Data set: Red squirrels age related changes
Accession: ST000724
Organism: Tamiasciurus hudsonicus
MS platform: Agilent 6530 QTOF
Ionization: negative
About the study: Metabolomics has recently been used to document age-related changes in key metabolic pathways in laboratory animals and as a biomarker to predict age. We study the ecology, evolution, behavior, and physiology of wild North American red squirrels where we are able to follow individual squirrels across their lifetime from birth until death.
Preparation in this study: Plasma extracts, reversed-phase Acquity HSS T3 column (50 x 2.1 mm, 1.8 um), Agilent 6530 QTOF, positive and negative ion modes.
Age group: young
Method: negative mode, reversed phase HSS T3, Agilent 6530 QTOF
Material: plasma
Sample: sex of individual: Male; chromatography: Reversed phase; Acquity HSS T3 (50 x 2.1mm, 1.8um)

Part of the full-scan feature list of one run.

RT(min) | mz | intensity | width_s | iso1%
23.95 | 916.534 | 1.5e3 | 6 | 63
23.95 | 153.869 | 1.3e3 | 15 | -
23.95 | 774.530 | 5.2e3 | 4 | 45
23.95 | 180.972 | 1.8e3 | 64 | -
23.95 | 842.519 | 1.5e3 | 4 | 48
23.96 | 797.519 | 1.5e3 | 4 | -
23.96 | 197.808 | 1.0e3 | 6 | -
23.97 | 786.538 | 2.7e3 | 4 | 46
23.97 | 171.946 | 1.3e3 | 16 | -
23.97 | 910.501 | 1.3e3 | 6 | 44
23.97 | 159.979 | 1.1e3 | 9 | -
23.99 | 960.520 | 5.5e3 | 5 | 53
23.99 | 174.956 | 4.8e3 | 87 | -
23.99 | 882.506 | 4.0e3 | 5 | 49
23.99 | 950.490 | 2.2e3 | 6 | 50
23.99 | 148.933 | 1.7e3 | 5 | -
23.99 | 349.945 | 1.1e3 | 7 | -
24.00 | 954.515 | 1.9e3 | 6 | 55
24.00 | 759.565 | 1.8e3 | 5 | -
24.00 | 737.513 | 1.4e3 | 3 | 48
24.00 | 232.929 | 1.2e3 | 3 | -
24.01 | 316.904 | 1.3e3 | 5 | -
24.02 | 203.972 | 3.3e3 | 9 | -
24.02 | 352.917 | 2.5e3 | 28 | 35
24.02 | 428.187 | 1.8e3 | 9 | -
24.02 | 221.905 | 1.8e3 | 7 | -
24.02 | 255.233 | 1.6e3 | 6 | -
24.02 | 316.944 | 1.2e3 | 3 | -
24.02 | 344.094 | 1.1e3 | 8 | -
24.03 | 362.946 | 5.5e3 | 28 | 33
24.03 | 376.926 | 1.9e3 | 26 | 35
24.03 | 193.942 | 1.6e3 | 7 | -
24.03 | 172.870 | 1.5e3 | 5 | -
24.03 | 164.925 | 1.5e3 | 8 | -
24.04 | 481.331 | 2.6e3 | 6 | 48
24.04 | 182.900 | 2.6e3 | 5 | -
24.04 | 102.944 | 2.2e3 | 5 | -
24.04 | 194.925 | 2.1e3 | 7 | -
24.04 | 283.264 | 1.6e3 | 8 | -
24.04 | 338.908 | 1.6e3 | 27 | -
24.04 | 953.527 | 1.2e3 | 7 | -
24.05 | 231.931 | 4.4e3 | 17 | -
24.05 | 192.928 | 4.0e3 | 7 | -
24.05 | 218.953 | 3.8e3 | 9 | -
24.05 | 207.923 | 3.8e3 | 8 | -
24.05 | 898.563 | 3.4e3 | 3 | 56
24.05 | 456.219 | 1.6e3 | 8 | -
24.05 | 187.940 | 1.4e3 | 7 | -
24.05 | 735.561 | 1.1e3 | 2 | -
24.05 | 802.552 | 2.9e3 | 5 | 27
24.05 | 790.523 | 2.8e3 | 7 | 42
24.05 | 854.558 | 1.7e3 | 4 | 47
24.05 | 888.551 | 1.5e3 | 7 | 48
24.05 | 215.958 | 1.4e3 | 16 | -
24.05 | 219.953 | 1.2e3 | 23 | -
24.06 | 873.514 | 2.4e3 | 7 | -
24.06 | 951.526 | 2.4e3 | 7 | 50
24.06 | 836.537 | 1.6e3 | 8 | -
24.06 | 941.500 | 1.4e3 | 3 | -
24.07 | 807.526 | 2.4e3 | 6 | 43
24.08 | 459.348 | 1.6e3 | 4 | 28
24.08 | 580.495 | 1.3e3 | 4 | 46
24.09 | 820.568 | 2.3e3 | 7 | 54
24.09 | 687.544 | 2.3e3 | 4 | 45
24.10 | 720.517 | 2.8e3 | 3 | 48
24.10 | 836.545 | 1.7e3 | 4 | 48
24.10 | 877.528 | 3.0e3 | 6 | 58
24.10 | 819.499 | 1.0e3 | 4 | -
24.11 | 805.527 | 5.0e3 | 6 | 57
24.11 | 653.583 | 4.1e3 | 3 | 43
24.11 | 507.274 | 2.2e3 | 13 | 31
24.11 | 786.509 | 2.1e3 | 5 | -
24.11 | 895.497 | 1.5e3 | 4 | 56
24.12 | 643.554 | 3.6e3 | 3 | 31
24.12 | 942.545 | 1.9e3 | 4 | 76
24.12 | 945.512 | 1.8e3 | 5 | -
24.12 | 865.530 | 1.2e3 | 5 | 72
24.13 | 942.535 | 2.1e3 | 5 | 70
24.13 | 134.889 | 1.9e3 | 4 | -
24.13 | 864.541 | 1.9e3 | 4 | 55
24.14 | 163.898 | 3.2e3 | 5 | -
24.14 | 119.908 | 2.6e3 | 5 | -
24.14 | 207.923 | 1.7e3 | 4 | -
24.14 | 219.953 | 1.0e3 | 6 | -
24.15 | 812.544 | 6.2e3 | 3 | 38
24.15 | 590.491 | 5.2e3 | 3 | 41
24.15 | 165.895 | 1.3e3 | 5 | -
24.15 | 880.534 | 1.3e3 | 4 | 58
24.15 | 481.330 | 1.2e3 | 5 | -
24.15 | 710.594 | 1.2e3 | 5 | 52
24.15 | 170.870 | 1.0e3 | 4 | -
24.15 | 976.502 | 1.4e3 | 4 | 78
24.15 | 456.216 | 1.0e3 | 5 | -
24.15 | 121.904 | 9.9e2 | 3 | -
24.16 | 986.535 | 4.5e3 | 3 | 60
24.16 | 908.519 | 2.9e3 | 4 | 57
24.16 | 348.945 | 1.9e3 | 5 | 36
24.16 | 980.519 | 1.7e3 | 3 | -
24.17 | 148.930 | 1.2e3 | 8 | -
24.17 | 998.501 | 1.1e3 | 4 | -
24.18 | 778.521 | 1.5e3 | 5 | 46
24.18 | 595.378 | 1.2e3 | 5 | -
24.19 | 856.537 | 1.7e3 | 4 | -
24.19 | 512.283 | 1.3e3 | 5 | -
24.20 | 568.495 | 3.4e3 | 4 | 49
24.20 | 598.510 | 1.3e3 | 4 | 43
24.20 | 339.326 | 5.4e3 | 3 | 23
24.20 | 407.315 | 2.6e3 | 3 | 29
24.20 | 766.540 | 1.8e3 | 6 | 41
24.20 | 789.979 | 1.7e3 | 22 | -
24.20 | 468.254 | 1.5e3 | 4 | -
24.20 | 700.495 | 1.1e3 | 3 | -
24.21 | 982.748 | 3.2e3 | 5 | 63
24.22 | 136.862 | 1.0e3 | 12 | -
24.23 | 806.501 | 2.0e3 | 5 | 54
24.23 | 720.500 | 1.5e3 | 4 | 40
24.24 | 722.666 | 3.3e3 | 11 | 52
24.24 | 765.546 | 1.0e3 | 5 | -
24.25 | 936.517 | 2.4e3 | 9 | 55
24.25 | 957.520 | 1.0e3 | 15 | -
24.25 | 841.566 | 2.0e3 | 3 | -
24.25 | 842.558 | 1.7e3 | 4 | 33
24.25 | 764.552 | 1.0e3 | 3 | -
24.25 | 860.513 | 1.0e3 | 8 | -
24.26 | 348.950 | 2.2e3 | 7 | -
24.26 | 952.509 | 1.6e3 | 6 | -
24.26 | 102.948 | 1.5e3 | 7 | -
24.26 | 487.306 | 1.1e3 | 9 | -
24.27 | 362.946 | 3.9e3 | 10 | -
24.27 | 738.616 | 1.9e3 | 4 | -
24.27 | 160.843 | 1.1e3 | 3 | -
24.27 | 930.523 | 1.1e3 | 3 | -
24.27 | 954.521 | 1.1e3 | 6 | 54
24.27 | 477.307 | 1.0e3 | 4 | -
24.27 | 170.871 | 1.0e3 | 6 | -
24.28 | 365.343 | 5.5e3 | 3 | 35
24.28 | 163.898 | 4.1e3 | 7 | -
24.28 | 538.298 | 3.3e3 | 4 | 44
24.28 | 348.946 | 2.2e3 | 9 | -
24.28 | 838.560 | 1.7e3 | 5 | 61
24.28 | 165.895 | 1.6e3 | 5 | -
24.28 | 376.928 | 1.4e3 | 10 | -
24.28 | 352.918 | 1.3e3 | 4 | -
24.28 | 221.904 | 1.2e3 | 6 | -
24.28 | 162.839 | 1.0e3 | 4 | -
24.29 | 962.534 | 3.9e3 | 7 | 55
24.29 | 119.908 | 3.1e3 | 6 | -
24.29 | 712.635 | 2.0e3 | 8 | 54
24.29 | 136.893 | 2.0e3 | 6 | -
24.29 | 207.924 | 1.8e3 | 4 | -
24.29 | 900.569 | 1.7e3 | 7 | -
24.29 | 428.186 | 1.6e3 | 6 | 35
24.29 | 164.922 | 1.2e3 | 4 | -
24.29 | 456.221 | 1.2e3 | 5 | 47
24.29 | 138.894 | 1.1e3 | 3 | -
24.29 | 121.905 | 1.1e3 | 7 | -
24.29 | 232.929 | 1.1e3 | 13 | -
24.30 | 884.521 | 2.9e3 | 11 | -
24.30 | 134.891 | 2.3e3 | 4 | -
24.30 | 953.524 | 1.5e3 | 7 | -
24.30 | 844.534 | 1.4e3 | 5 | 60
24.30 | 807.533 | 1.1e3 | 6 | -
24.30 | 363.944 | 1.4e3 | 10 | -
24.30 | 219.952 | 1.1e3 | 10 | -
24.31 | 814.560 | 3.7e3 | 7 | 58
24.31 | 741.546 | 1.8e3 | 5 | -
24.31 | 698.912 | 1.6e3 | 27 | -
24.32 | 766.529 | 2.0e3 | 6 | -
24.32 | 159.947 | 1.9e3 | 18 | -
24.32 | 159.977 | 1.2e3 | 6 | -
24.33 | 115.956 | 1.3e3 | 68 | -
24.33 | 732.496 | 1.0e3 | 3 | 71
24.35 | 936.505 | 1.3e3 | 4 | -
24.35 | 986.536 | 3.8e3 | 5 | 54
24.35 | 830.514 | 2.8e3 | 3 | 53
24.35 | 908.519 | 2.5e3 | 5 | 55
24.35 | 980.516 | 1.7e3 | 4 | -
24.35 | 171.947 | 1.6e3 | 11 | -
24.35 | 866.553 | 1.1e3 | 5 | -
24.35 | 136.863 | 1.0e3 | 10 | -
24.36 | 771.518 | 3.0e3 | 7 | -
24.36 | 944.559 | 1.4e3 | 4 | 55
24.36 | 376.925 | 1.3e3 | 4 | -
24.36 | 752.562 | 1.2e3 | 3 | -
24.36 | 976.502 | 1.2e3 | 6 | 61
24.37 | 134.867 | 2.6e3 | 19 | -
24.39 | 770.514 | 5.7e3 | 5 | -
24.39 | 956.517 | 1.8e3 | 4 | -
24.40 | 912.509 | 1.5e3 | 15 | 72
24.42 | 708.496 | 2.7e3 | 4 | 50
24.42 | 226.978 | 1.4e3 | 112 | -
24.42 | 614.535 | 1.0e3 | 6 | -
24.43 | 776.529 | 1.0e3 | 4 | -
24.45 | 734.513 | 5.1e3 | 4 | 56
24.45 | 888.534 | 2.3e3 | 7 | -
24.45 | 710.511 | 1.7e3 | 4 | -
24.45 | 773.536 | 2.1e3 | 6 | 57
24.46 | 744.552 | 1.8e3 | 17 | 48
24.47 | 102.935 | 1.4e3 | 7 | -
24.47 | 889.529 | 1.2e3 | 6 | -
24.49 | 722.660 | 2.2e3 | 7 | -
24.49 | 782.499 | 1.8e3 | 3 | 46
24.49 | 752.529 | 1.1e3 | 5 | -
24.50 | 726.513 | 1.9e3 | 4 | 39
24.50 | 814.560 | 4.0e3 | 4 | 53
24.50 | 932.521 | 1.3e3 | 5 | 72
24.51 | 938.531 | 3.5e3 | 4 | 50
24.51 | 860.524 | 2.5e3 | 4 | -
24.51 | 816.544 | 1.9e3 | 4 | -
24.52 | 173.958 | 4.5e3 | 4 | -
24.52 | 231.931 | 2.8e3 | 6 | -
24.52 | 218.953 | 2.5e3 | 11 | -
24.52 | 836.579 | 2.4e3 | 4 | -
24.52 | 348.946 | 1.2e3 | 4 | -
24.52 | 883.543 | 1.1e3 | 4 | -
24.53 | 788.977 | 2.2e3 | 8 | -
24.53 | 988.551 | 2.1e3 | 3 | 48
24.53 | 362.944 | 2.0e3 | 5 | 35
24.54 | 910.536 | 1.9e3 | 3 | 54
24.54 | 353.342 | 1.5e3 | 4 | -
24.54 | 864.573 | 1.2e3 | 4 | -
24.55 | 982.530 | 1.2e3 | 3 | 61
24.55 | 147.927 | 1.5e3 | 19 | -
24.56 | 790.556 | 4.0e3 | 4 | 54
24.56 | 832.515 | 3.6e3 | 3 | -
24.56 | 776.529 | 1.5e3 | 4 | 58
24.59 | 768.548 | 1.9e3 | 6 | -
24.59 | 171.946 | 1.3e3 | 17 | -
24.59 | 725.530 | 1.2e3 | 5 | -
24.59 | 670.561 | 1.1e3 | 5 | 41
24.60 | 914.516 | 1.8e3 | 5 | -
24.61 | 698.513 | 3.8e3 | 4 | 52
24.63 | 173.957 | 4.0e3 | 7 | -
24.63 | 558.301 | 1.6e3 | 4 | 37
24.64 | 159.947 | 1.5e3 | 14 | -
24.65 | 864.577 | 3.7e3 | 4 | 55
24.65 | 964.549 | 2.8e3 | 7 | 61
24.65 | 958.533 | 1.5e3 | 12 | -
24.65 | 864.568 | 3.7e3 | 8 | 55
24.67 | 526.276 | 6.2e3 | 3 | 44
24.67 | 914.523 | 1.7e3 | 2 | 74
24.67 | 911.566 | 1.5e3 | 7 | -
24.68 | 843.576 | 6.2e3 | 6 | -
24.68 | 598.499 | 3.1e3 | 3 | 46
24.68 | 134.865 | 2.9e3 | 26 | -
24.68 | 132.868 | 2.7e3 | 36 | -
24.68 | 473.400 | 2.6e3 | 5 | 35
24.68 | 118.925 | 1.7e3 | 13 | -
24.68 | 692.539 | 1.0e3 | 6 | -
24.69 | 119.036 | 5.7e3 | 8 | -
24.69 | 814.538 | 4.4e3 | 4 | 62
24.69 | 421.226 | 4.1e3 | 6 | 29
24.69 | 734.514 | 3.6e3 | 3 | 56
24.69 | 798.604 | 3.4e3 | 5 | 49
24.69 | 920.564 | 3.1e3 | 6 | 60
24.69 | 745.543 | 3.0e3 | 5 | -
24.69 | 136.895 | 2.2e3 | 7 | -
24.69 | 530.276 | 1.8e3 | 4 | -
24.69 | 513.283 | 1.7e3 | 6 | -
24.69 | 658.556 | 1.3e3 | 5 | -
24.69 | 89.025 | 1.1e3 | 6 | -
24.69 | 866.579 | 1.1e3 | 8 | -
24.70 | 483.274 | 6.2e3 | 5 | 30
24.70 | 146.926 | 4.8e3 | 5 | -
24.70 | 729.534 | 4.1e3 | 4 | 37
24.70 | 293.179 | 3.6e3 | 5 | 20
24.70 | 789.553 | 3.0e3 | 4 | -
24.70 | 566.250 | 2.6e3 | 6 | -
24.70 | 283.264 | 2.2e3 | 5 | -
24.70 | 755.545 | 2.2e3 | 3 | 67
24.70 | 225.061 | 2.1e3 | 6 | -
24.70 | 337.206 | 2.0e3 | 5 | -
24.70 | 190.928 | 2.0e3 | 6 | -
24.70 | 714.512 | 2.0e3 | 5 | -
24.70 | 148.932 | 2.0e3 | 4 | -
24.70 | 477.302 | 1.9e3 | 5 | -
24.70 | 800.558 | 1.9e3 | 4 | -
24.70 | 563.300 | 1.7e3 | 5 | -
24.70 | 170.870 | 1.7e3 | 5 | -
24.70 | 194.924 | 1.6e3 | 7 | -
24.70 | 763.536 | 1.4e3 | 5 | -
24.70 | 403.165 | 1.3e3 | 4 | -
24.70 | 531.270 | 1.2e3 | 4 | -
24.70 | 182.897 | 1.1e3 | 5 | -
24.70 | 776.848 | 1.0e3 | 3 | -
24.70 | 744.554 | 5.6e3 | 5 | -
24.70 | 657.476 | 5.6e3 | 3 | 43
24.70 | 134.891 | 5.3e3 | 7 | -
24.70 | 859.533 | 5.2e3 | 5 | 40
24.70 | 110.976 | 4.2e3 | 4 | -
24.70 | 179.056 | 3.7e3 | 6 | -
24.70 | 323.220 | 3.4e3 | 4 | -
24.70 | 736.525 | 3.2e3 | 4 | 61
24.70 | 255.231 | 2.8e3 | 5 | 23
24.70 | 351.251 | 2.5e3 | 5 | -
24.70 | 647.448 | 2.5e3 | 4 | 54
24.70 | 849.576 | 2.4e3 | 5 | 70
24.70 | 180.899 | 2.2e3 | 5 | -
24.70 | 621.304 | 2.1e3 | 5 | 34
24.70 | 148.929 | 2.0e3 | 7 | -
24.70 | 478.298 | 2.0e3 | 5 | -
24.70 | 751.540 | 2.0e3 | 6 | -
24.70 | 801.561 | 1.8e3 | 5 | -
24.70 | 477.306 | 1.7e3 | 6 | -
24.70 | 142.928 | 1.6e3 | 9 | -
24.70 | 916.618 | 1.5e3 | 4 | 77
24.70 | 500.294 | 1.5e3 | 5 | 52
24.70 | 804.558 | 1.3e3 | 7 | -
24.70 | 599.324 | 1.1e3 | 7 | -
24.70 | 576.277 | 1.1e3 | 5 | -
24.71 | 812.578 | 3.9e3 | 4 | 41
24.71 | 821.547 | 3.7e3 | 11 | 47
24.71 | 870.449 | 3.2e3 | 3 | 50
24.71 | 760.529 | 3.0e3 | 4 | 69
24.71 | 716.528 | 2.7e3 | 6 | 52
24.71 | 339.200 | 2.3e3 | 6 | 29
24.71 | 868.561 | 2.1e3 | 5 | 57
24.71 | 771.530 | 2.0e3 | 5 | -
24.71 | 518.288 | 1.8e3 | 6 | -
24.71 | 307.194 | 1.6e3 | 6 | -
24.71 | 180.972 | 1.5e3 | 19 | -
24.71 | 377.272 | 1.4e3 | 6 | -
24.71 | 782.539 | 1.1e3 | 4 | -
24.71 | 533.290 | 1.0e3 | 6 | -
24.71 | 157.012 | 1.0e3 | 7 | -
24.71 | 805.603 | 1.0e3 | 9 | -
24.72 | 504.249 | 4.8e3 | 5 | 42
24.72 | 128.950 | 3.8e3 | 6 | -
24.72 | 145.925 | 3.8e3 | 6 | -
24.72 | 906.596 | 3.7e3 | 5 | 58
24.72 | 562.296 | 3.7e3 | 5 | -
24.72 | 98.939 | 2.8e3 | 6 | -
24.72 | 552.268 | 2.7e3 | 6 | 31
24.72 | 845.553 | 2.6e3 | 3 | -
24.72 | 530.271 | 2.0e3 | 4 | -
24.72 | 691.535 | 1.9e3 | 6 | -
24.72 | 215.032 | 1.7e3 | 5 | -
24.72 | 507.269 | 1.5e3 | 6 | -
24.72 | 207.966 | 1.4e3 | 5 | -
24.72 | 946.578 | 1.2e3 | 4 | -
24.72 | 705.550 | 1.1e3 | 7 | -
24.72 | 568.248 | 1.0e3 | 5 | -
24.73 | 908.572 | 5.2e3 | 5 | 51
24.73 | 512.282 | 3.3e3 | 6 | -
24.73 | 836.566 | 2.6e3 | 4 | 49
24.73 | 391.288 | 1.8e3 | 20 | -
24.73 | 591.462 | 1.7e3 | 4 | 45
24.73 | 115.920 | 1.5e3 | 7 | -
24.73 | 690.511 | 1.3e3 | 4 | -
24.73 | 567.254 | 1.3e3 | 5 | -
24.74 | 738.624 | 5.3e3 | 4 | 45
24.74 | 898.567 | 2.9e3 | 13 | -
24.74 | 221.947 | 2.7e3 | 6 | -
24.74 | 556.220 | 1.4e3 | 5 | 42
24.74 | 976.533 | 1.1e3 | 5 | 61
24.75 | 846.553 | 4.5e3 | 6 | 50
24.75 | 618.524 | 3.2e3 | 3 | 36
24.75 | 211.917 | 1.1e3 | 9 | -
24.75 | 851.624 | 1.1e3 | 3 | -
24.76 | 786.568 | 2.3e3 | 6 | 50
24.76 | 946.556 | 1.2e3 | 4 | -
24.77 | 922.578 | 3.6e3 | 8 | 53
24.77 | 874.537 | 1.3e3 | 4 | 56
24.78 | 806.549 | 6.3e3 | 4 | 44
24.78 | 952.547 | 2.0e3 | 4 | 53
24.78 | 119.909 | 1.6e3 | 13 | -
24.78 | 226.978 | 1.5e3 | 52 | -
24.78 | 487.306 | 1.1e3 | 6 | -
24.78 | 990.563 | 1.1e3 | 7 | 54
24.79 | 115.956 | 1.8e3 | 20 | -
24.79 | 171.945 | 1.6e3 | 19 | -
24.79 | 953.545 | 1.3e3 | 6 | -
24.80 | 159.950 | 2.2e3 | 3 | -
24.80 | 136.862 | 1.0e3 | 9 | -
24.80 | 132.935 | 1.1e3 | 5 | -
24.81 | 710.514 | 1.7e3 | 4 | 53
24.81 | 845.567 | 1.6e3 | 8 | -
24.81 | 242.941 | 1.4e3 | 10 | -
24.82 | 596.526 | 5.6e3 | 4 | 44
24.82 | 964.547 | 2.7e3 | 6 | -
24.82 | 888.555 | 2.1e3 | 5 | 48
24.82 | 586.498 | 1.7e3 | 4 | -
24.83 | 856.597 | 4.2e3 | 9 | -
24.83 | 914.529 | 1.7e3 | 9 | 68
24.84 | 173.958 | 5.0e3 | 5 | -
24.84 | 880.583 | 2.0e3 | 4 | -
24.84 | 102.941 | 1.3e3 | 3 | -
24.85 | 802.602 | 3.9e3 | 3 | -
24.85 | 803.583 | 1.2e3 | 5 | -
24.85 | 881.574 | 1.1e3 | 4 | 40
24.85 | 801.612 | 6.0e3 | 4 | -
24.85 | 857.561 | 1.6e3 | 6 | -
24.90 | 857.535 | 1.6e3 | 3 | -
24.90 | 890.524 | 2.4e3 | 7 | -
24.91 | 103.937 | 1.1e3 | 20 | -
24.92 | 435.345 | 2.6e3 | 4 | 30
24.92 | 816.583 | 1.7e3 | 4 | 51
24.92 | 515.289 | 1.3e3 | 4 | 33
24.93 | 367.358 | 5.1e3 | 4 | 29
24.93 | 934.535 | 2.0e3 | 7 | 50
